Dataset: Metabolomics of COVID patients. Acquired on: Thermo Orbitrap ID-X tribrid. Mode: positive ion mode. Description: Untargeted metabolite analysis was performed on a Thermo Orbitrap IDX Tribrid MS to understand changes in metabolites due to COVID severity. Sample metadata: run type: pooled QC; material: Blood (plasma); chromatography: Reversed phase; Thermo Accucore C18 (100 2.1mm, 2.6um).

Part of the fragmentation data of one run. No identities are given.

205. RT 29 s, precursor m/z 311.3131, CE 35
# tall (above 50% of base peak)
59.0422 61.0376 74.9765 84.9601 86.8640 121.0530 174.9003 241.0245 283.9964
# medium (15-50%)
175.8445

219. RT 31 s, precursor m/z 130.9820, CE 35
# tall (above 50% of base peak)
84.9598 116.9662 130.9818
# medium (15-50%)
56.9649 80.9451 91.0543
# short (below 15%)
57.0700 63.9425 64.9503 65.0387 74.0965 75.0262 93.0367 98.9557 102.9703 115.0542 116.0621 120.9808

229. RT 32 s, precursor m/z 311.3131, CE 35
# tall (above 50% of base peak)
84.9598 88.0490 150.8769 166.0715 174.9000 202.8954 218.1096 230.8891 248.9007 258.0028 295.7840
# medium (15-50%)
74.9250

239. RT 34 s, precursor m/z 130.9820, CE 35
# tall (above 50% of base peak)
84.9597 116.9661 130.9818
# medium (15-50%)
56.9649 80.9451 91.0543
# short (below 15%)
63.9424 64.9502 65.0387 74.0966 75.0261 93.0367 98.9556 102.9702 115.0542 116.0620 120.9808 129.0699

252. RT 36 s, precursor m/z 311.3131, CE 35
# tall (above 50% of base peak)
84.9598 171.1927 174.9003 230.8908 248.9001 255.1481
# medium (15-50%)
109.9274 203.9031 257.0043

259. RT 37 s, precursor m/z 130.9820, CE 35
# tall (above 50% of base peak)
84.9597 116.9661 130.9818
# medium (15-50%)
56.9649 80.9451 91.0543
# short (below 15%)
57.0699 63.9425 64.9502 74.0965 75.0261 93.0367 98.9557 102.9703 115.0542 116.0620 120.9808 128.0622

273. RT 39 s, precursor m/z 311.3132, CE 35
# tall (above 50% of base peak)
84.9597 174.8998 230.8894 248.9003
# medium (15-50%)
92.0984 126.0869 133.9925 226.8155 277.2210 282.1504

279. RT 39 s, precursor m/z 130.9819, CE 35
# tall (above 50% of base peak)
56.9649 84.9598 116.9662 130.9818
# medium (15-50%)
80.9452 91.0543
# short (below 15%)
57.0700 63.9424 64.9502 65.0388 74.0965 93.0367 98.9557 102.9703 115.0542 116.0620 120.9808 129.0703

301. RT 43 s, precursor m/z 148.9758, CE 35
# tall (above 50% of base peak)
86.9927 105.0033
# medium (15-50%)
68.9822 132.9981
# short (below 15%)
56.9423 56.9649 84.9598 86.9558 86.9640 114.9876 123.0138

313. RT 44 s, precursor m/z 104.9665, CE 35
# tall (above 50% of base peak)
86.9931
# medium (15-50%)
68.9825
# short (below 15%)
58.9981

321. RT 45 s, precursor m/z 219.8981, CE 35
# tall (above 50% of base peak)
135.9997 145.9839 163.9946 173.9790 191.9894 201.9740
# medium (15-50%)
99.9786 116.9882 117.9891 127.9735 134.9988 162.9938 200.9727
# short (below 15%)
84.9598 98.9778 144.9830 172.9779 190.9885

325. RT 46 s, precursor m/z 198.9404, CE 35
# tall (above 50% of base peak)
70.0652 84.9598 116.9884 134.9989 144.9833 162.9935
# medium (15-50%)
66.9181 96.0738 98.9776 127.9952 128.0306

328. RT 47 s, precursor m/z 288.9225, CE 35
# tall (above 50% of base peak)
90.9767
# medium (15-50%)
220.9346
# short (below 15%)
106.9506

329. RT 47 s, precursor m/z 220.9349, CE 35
# tall (above 50% of base peak)
90.9767
# short (below 15%)
88.9527 100.9755 118.9858 128.9704 136.9965 146.9805 164.9914 174.9755 192.9859 202.9705

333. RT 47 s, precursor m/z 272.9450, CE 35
# tall (above 50% of base peak)
90.9766
# short (below 15%)
118.9715 204.9569

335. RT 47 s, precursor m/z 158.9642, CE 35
# tall (above 50% of base peak)
90.9767
# short (below 15%)
62.9818

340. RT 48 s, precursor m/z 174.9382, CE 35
# tall (above 50% of base peak)
70.0655 84.9600 106.9510
# medium (15-50%)
50.9658 60.0558 109.9001 148.1626

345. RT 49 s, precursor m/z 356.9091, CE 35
# tall (above 50% of base peak)
90.9766 220.9343
# medium (15-50%)
288.9218
# short (below 15%)
106.9506

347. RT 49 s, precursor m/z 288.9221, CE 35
# tall (above 50% of base peak)
90.9769
# medium (15-50%)
220.9345
# short (below 15%)
106.9508

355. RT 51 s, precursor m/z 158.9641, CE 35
# tall (above 50% of base peak)
90.9766
# short (below 15%)
62.9817

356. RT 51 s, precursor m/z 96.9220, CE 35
# tall (above 50% of base peak)
96.9221
# short (below 15%)
94.4282

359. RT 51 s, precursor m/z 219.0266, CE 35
# tall (above 50% of base peak)
82.9449
# medium (15-50%)
90.9767
# short (below 15%)
80.9479

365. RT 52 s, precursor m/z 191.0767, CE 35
# tall (above 50% of base peak)
191.0766
# medium (15-50%)
173.0298
# short (below 15%)
62.9818 84.0809 99.0017 122.9245 142.9777

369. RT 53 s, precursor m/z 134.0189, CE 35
# tall (above 50% of base peak)
70.0652 134.0188
# medium (15-50%)
87.9936
# short (below 15%)
71.0686 106.0041

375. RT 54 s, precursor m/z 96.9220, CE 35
# tall (above 50% of base peak)
96.9218
# short (below 15%)
52.5741 54.1268 59.2302 80.6087 80.7152

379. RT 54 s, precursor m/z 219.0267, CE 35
# tall (above 50% of base peak)
82.9452
# medium (15-50%)
90.9770
# short (below 15%)
80.9482 159.0509 177.0614

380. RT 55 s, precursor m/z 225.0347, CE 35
# tall (above 50% of base peak)
104.9923
# short (below 15%)
62.9818 96.9218 98.9190 116.9922 135.0028

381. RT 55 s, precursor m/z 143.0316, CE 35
# tall (above 50% of base peak)
143.0314
# medium (15-50%)
82.9449 83.0216
# short (below 15%)
130.9866 140.1734

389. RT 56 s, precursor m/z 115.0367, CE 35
# tall (above 50% of base peak)
70.0654 115.0369
# short (below 15%)
62.9428 97.0764

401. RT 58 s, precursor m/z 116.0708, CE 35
# tall (above 50% of base peak)
70.0652
# short (below 15%)
116.0707

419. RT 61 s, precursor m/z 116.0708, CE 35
# tall (above 50% of base peak)
70.0652
# short (below 15%)
116.0706

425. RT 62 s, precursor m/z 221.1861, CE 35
# tall (above 50% of base peak)
104.1069
# short (below 15%)
60.0808

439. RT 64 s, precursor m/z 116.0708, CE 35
# tall (above 50% of base peak)
70.0652
# short (below 15%)
116.0707

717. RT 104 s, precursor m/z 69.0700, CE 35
# tall (above 50% of base peak)
64.6037

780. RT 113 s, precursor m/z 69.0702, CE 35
# tall (above 50% of base peak)
69.0336 69.0448
# medium (15-50%)
68.9973
# short (below 15%)
68.7720 69.0700

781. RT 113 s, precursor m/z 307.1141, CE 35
# tall (above 50% of base peak)
86.0965 114.0550 132.0656 132.1018 137.0458 160.0603 174.1126
# medium (15-50%)
65.9451 102.0548 112.0739 241.2791

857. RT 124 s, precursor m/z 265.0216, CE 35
# tall (above 50% of base peak)
56.9650 98.9756 100.9912 203.0229
# medium (15-50%)
116.9860 143.0017 161.0123 179.0229
# short (below 15%)
119.0018 132.9795 134.9967 158.9967 160.9744 176.9696 177.0072 187.0279 205.0387 221.0335

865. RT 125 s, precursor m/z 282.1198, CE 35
# tall (above 50% of base peak)
150.0775
# short (below 15%)
282.1204

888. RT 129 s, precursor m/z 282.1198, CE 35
# tall (above 50% of base peak)
150.0775
# short (below 15%)
282.1204

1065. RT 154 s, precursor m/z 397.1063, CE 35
# tall (above 50% of base peak)
221.0744
# medium (15-50%)
397.1062
# short (below 15%)
194.0634

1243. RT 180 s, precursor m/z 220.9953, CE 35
# tall (above 50% of base peak)
84.9597
# medium (15-50%)
102.9702
# short (below 15%)
56.9649 76.9532 116.9851 120.9808 131.0001 207.0539

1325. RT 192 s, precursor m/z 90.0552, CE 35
# tall (above 50% of base peak)
70.3053 76.7857 90.0548

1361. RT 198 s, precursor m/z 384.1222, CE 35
# tall (above 50% of base peak)
208.0281
# medium (15-50%)
226.0387 278.0339 306.0286
# short (below 15%)
98.9754 107.0491 110.9754 126.9703 144.9808 160.0426 189.0691 190.0173 208.9981 226.0009 236.0229 250.0386 262.0387 323.1060

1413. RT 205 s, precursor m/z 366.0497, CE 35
# tall (above 50% of base peak)
79.1107 84.0812 107.9444 147.9171 165.1875 203.0914 208.0281 237.0115 314.1702

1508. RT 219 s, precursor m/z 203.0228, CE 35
# tall (above 50% of base peak)
56.9650 84.9597 116.0704
# medium (15-50%)
58.0652 72.0445 118.0497 125.9116 129.0659 132.0661 148.1062

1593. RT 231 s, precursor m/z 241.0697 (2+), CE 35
# tall (above 50% of base peak)
84.0811 85.0888 86.0967 126.0123
# medium (15-50%)
125.0045 156.0117 161.5253 182.0262 183.0339 184.5281 227.0062
# short (below 15%)
112.0219 127.0201 151.1233 156.0228 199.9952 210.0212 224.1162

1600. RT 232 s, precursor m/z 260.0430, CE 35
# tall (above 50% of base peak)
84.0808 86.0965 126.0121 128.0079
# medium (15-50%)
56.9648 57.9784 103.9114 125.0042 175.1274 199.9806

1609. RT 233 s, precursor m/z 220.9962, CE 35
# tall (above 50% of base peak)
84.9597
# medium (15-50%)
56.9648
# short (below 15%)
72.0445 83.0492 90.0550 91.0583 98.0236 102.9702 120.9808 124.0757 129.0222 147.0327 157.0170 175.0277 185.0999 193.0380 203.0226 211.0494

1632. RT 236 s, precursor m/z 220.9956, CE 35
# tall (above 50% of base peak)
84.9598
# medium (15-50%)
56.9649
# short (below 15%)
83.0492 84.0809 85.0842 102.9703 120.9808 129.0224 147.0329 157.0173 175.0279 193.0385 203.0229 211.0491

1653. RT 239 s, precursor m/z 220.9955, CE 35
# tall (above 50% of base peak)
84.9597
# medium (15-50%)
56.9649
# short (below 15%)
83.0492 84.0808 85.0842 102.9702 120.9808 129.0222 147.0327 157.0171 175.0277 193.0381 203.0226 211.0486

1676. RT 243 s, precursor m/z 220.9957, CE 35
# tall (above 50% of base peak)
84.9597
# medium (15-50%)
56.9649
# short (below 15%)
55.0545 57.0699 67.0544 81.0700 83.0492 84.0809 85.0844 102.9703 109.1010 120.9809 129.0223 147.0327 157.0167 175.0276 193.0383 203.0226

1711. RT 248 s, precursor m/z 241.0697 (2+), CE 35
# tall (above 50% of base peak)
84.0810 86.0966 126.0121 210.0207
# medium (15-50%)
85.0888 112.0217 125.0043 127.0200 161.5250 182.0257 183.0335 184.5276 197.1107 227.0057
# short (below 15%)
85.0109 144.0227 156.0114 199.9947

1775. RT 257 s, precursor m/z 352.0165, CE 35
# tall (above 50% of base peak)
236.0406 264.0354 352.0147
# medium (15-50%)
74.0964 83.0933 112.0994 113.1031 202.0469 247.0955 308.0272

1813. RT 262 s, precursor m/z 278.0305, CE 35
# tall (above 50% of base peak)
126.0120
# medium (15-50%)
112.0215 125.0042 160.0173 167.0271
# short (below 15%)
70.0825 73.9240 85.0108 99.0014 120.9720 122.8524 127.0201 140.0166 140.0401 144.0229 149.0230 198.0333 210.0215

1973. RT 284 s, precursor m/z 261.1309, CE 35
# tall (above 50% of base peak)
261.1308
# short (below 15%)
84.0445 86.0966 132.1019

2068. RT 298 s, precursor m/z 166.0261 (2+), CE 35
# tall (above 50% of base peak)
120.0807
# medium (15-50%)
175.0312
# short (below 15%)
70.0653 79.0543 88.0394 93.0699 98.0601 103.0542 107.0493 121.0282 130.0336 131.0490 139.0389 139.0867 141.1021 152.0285 166.0260 175.5327

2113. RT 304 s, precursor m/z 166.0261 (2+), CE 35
# tall (above 50% of base peak)
120.0807
# short (below 15%)
67.0543 70.0652 91.0544 93.0701 98.0601 103.0542 107.0491 116.0361 120.0198 121.0283 130.0337 131.0489 138.0550 139.0390 152.0285 166.0260 175.0313

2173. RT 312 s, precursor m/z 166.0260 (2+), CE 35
# tall (above 50% of base peak)
120.0807
# medium (15-50%)
175.0312
# short (below 15%)
67.0543 70.0652 84.9597 93.0698 98.0600 103.0542 107.0493 124.0390 130.0336 131.0492 138.0549 139.0389 139.0863 152.0283 162.0070 166.0260

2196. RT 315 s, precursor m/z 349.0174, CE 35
# tall (above 50% of base peak)
215.0328 233.0432 261.0380 305.0280 349.0176
# medium (15-50%)
112.0996 117.9798 140.9959 159.0064 161.9698 169.0272 187.0013 189.9646 199.0490 207.9752 246.0145 259.0223
# short (below 15%)
218.0198

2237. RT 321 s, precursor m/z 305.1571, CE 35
# tall (above 50% of base peak)
305.1570
# short (below 15%)
305.1161 305.1899 305.1980

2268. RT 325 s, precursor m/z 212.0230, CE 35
# tall (above 50% of base peak)
91.0543
# medium (15-50%)
65.0891 72.8753 140.8486

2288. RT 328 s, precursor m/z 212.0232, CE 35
# tall (above 50% of base peak)
54.2364 54.9523 60.7332 62.5326 82.9163 84.4546 100.4565 105.3641 116.7874 136.7072

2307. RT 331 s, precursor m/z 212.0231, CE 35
# tall (above 50% of base peak)
54.3780 57.1663 66.9696 70.6697 76.5157 91.0544 110.6554 112.5439 135.2864 142.2042 164.8442

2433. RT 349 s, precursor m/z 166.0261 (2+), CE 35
# tall (above 50% of base peak)
120.0807
# medium (15-50%)
166.0258 175.0312
# short (below 15%)
70.0652 84.9598 87.9936 88.0395 93.0698 98.0600 103.0542 106.0040 116.0363 120.0197 130.0337 131.0493 139.0388 152.0281 162.0072

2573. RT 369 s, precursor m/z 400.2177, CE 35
# tall (above 50% of base peak)
103.0389
# medium (15-50%)
66.8534 77.1655 86.2035 115.2777 125.7782 128.8438 159.6042 169.2811 173.5325 173.5397 217.3307 327.9466

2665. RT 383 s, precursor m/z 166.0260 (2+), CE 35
# tall (above 50% of base peak)
120.0807
# medium (15-50%)
166.0261 175.0312
# short (below 15%)
70.0653 87.9936 88.0393 93.0699 98.0601 102.0094 103.0542 106.0041 107.0493 119.0187 120.0196 130.0336 139.0388 141.1023 152.0284

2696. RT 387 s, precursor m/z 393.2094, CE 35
# tall (above 50% of base peak)
393.2092
# short (below 15%)
393.1485 393.2705

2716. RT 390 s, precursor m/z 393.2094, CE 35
# tall (above 50% of base peak)
393.2092
# short (below 15%)
393.1483 393.2697

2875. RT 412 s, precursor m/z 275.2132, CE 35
# tall (above 50% of base peak)
126.1277
# short (below 15%)
84.0809 98.0965 275.2121

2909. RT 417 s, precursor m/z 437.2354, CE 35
# tall (above 50% of base peak)
437.2353
# short (below 15%)
437.1639 437.2905 437.3062

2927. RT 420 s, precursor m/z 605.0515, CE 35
# tall (above 50% of base peak)
208.0123
# medium (15-50%)
118.0651 209.0201 262.0464 605.0508
# short (below 15%)
177.0479 207.0045 228.0589 229.0667 260.0306 273.0391 289.0337 306.0187 329.0522 333.0235 350.0082 362.0321 561.0616

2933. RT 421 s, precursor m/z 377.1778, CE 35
# tall (above 50% of base peak)
377.1779
# medium (15-50%)
112.0992 126.1275 302.0193 319.1721 331.0445
# short (below 15%)
81.9074 106.8892 201.0774 217.0276 232.1248 258.0288 287.0551 346.0101

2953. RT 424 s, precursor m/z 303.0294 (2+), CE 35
# tall (above 50% of base peak)
143.0021 208.0122
# medium (15-50%)
118.0650 171.0334 184.0285 207.0044 209.0196
# short (below 15%)
100.9804 127.0072 212.0236 212.9898 213.9975 228.0006 228.0587 240.0547 260.0308 289.0337 407.0299

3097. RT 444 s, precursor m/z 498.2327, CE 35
# tall (above 50% of base peak)
422.2173
# medium (15-50%)
133.0647 201.1270 421.9555
# short (below 15%)
89.0102 129.1020 155.8360 159.8639 246.1857 292.3344 350.7138 360.3736 414.9030
